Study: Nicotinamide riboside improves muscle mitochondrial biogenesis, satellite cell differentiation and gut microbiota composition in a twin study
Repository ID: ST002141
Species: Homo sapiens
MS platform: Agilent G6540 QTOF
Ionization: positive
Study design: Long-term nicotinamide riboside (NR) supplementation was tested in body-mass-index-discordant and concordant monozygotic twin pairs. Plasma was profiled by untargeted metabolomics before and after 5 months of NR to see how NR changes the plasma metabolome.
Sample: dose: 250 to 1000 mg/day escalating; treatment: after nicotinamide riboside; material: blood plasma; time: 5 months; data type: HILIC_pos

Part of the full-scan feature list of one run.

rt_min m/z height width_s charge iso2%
9.81 468.389 5.1e2 26 - -
9.81 340.351 3.8e2 12 - -
9.82 244.190 9.8e2 6 - -
9.82 145.985 5.3e2 14 - -
9.82 284.298 4.8e2 4 - -
9.82 378.321 4.1e2 9 - -
9.82 369.381 4.0e2 13 - -
9.83 203.064 5.1e2 12 - -
9.83 178.121 5.0e2 6 - -
9.83 675.676 4.8e2 15 - -
9.84 112.039 5.6e2 10 - -
9.84 395.168 3.8e2 7 - -
9.86 394.350 5.6e2 7 - -
9.86 393.289 5.6e2 7 - -
9.86 325.201 4.6e2 6 - -
9.87 226.161 5.3e2 6 - -
9.89 212.146 4.7e2 6 - -
9.90 143.117 6.1e2 18 - -
9.90 708.509 6.1e2 15 - -
9.90 243.287 4.7e2 12 - -
9.90 199.142 4.0e2 10 - -
9.91 482.408 6.8e2 8 - -
9.91 273.255 4.7e2 12 - -
9.92 222.113 1.2e3 27 - -
9.92 358.370 6.1e2 2 - -
9.93 225.130 5.9e2 9 - -
9.93 113.133 4.1e2 4 - -
9.94 408.366 4.9e2 15 - -
9.94 413.265 4.1e2 15 - -
9.96 199.129 6.5e2 7 - -
9.96 350.326 5.6e2 9 - -
9.96 512.415 4.8e2 25 - -
9.97 435.322 1.0e3 46 - -
9.97 227.174 4.6e2 9 - -
9.97 325.201 4.0e2 9 - -
9.98 419.316 4.1e2 7 - -
10.00 103.050 5.8e2 17 - -
10.00 556.440 4.8e2 35 - -
10.00 157.133 4.8e2 12 - -
10.00 924.012 3.8e2 9 - -
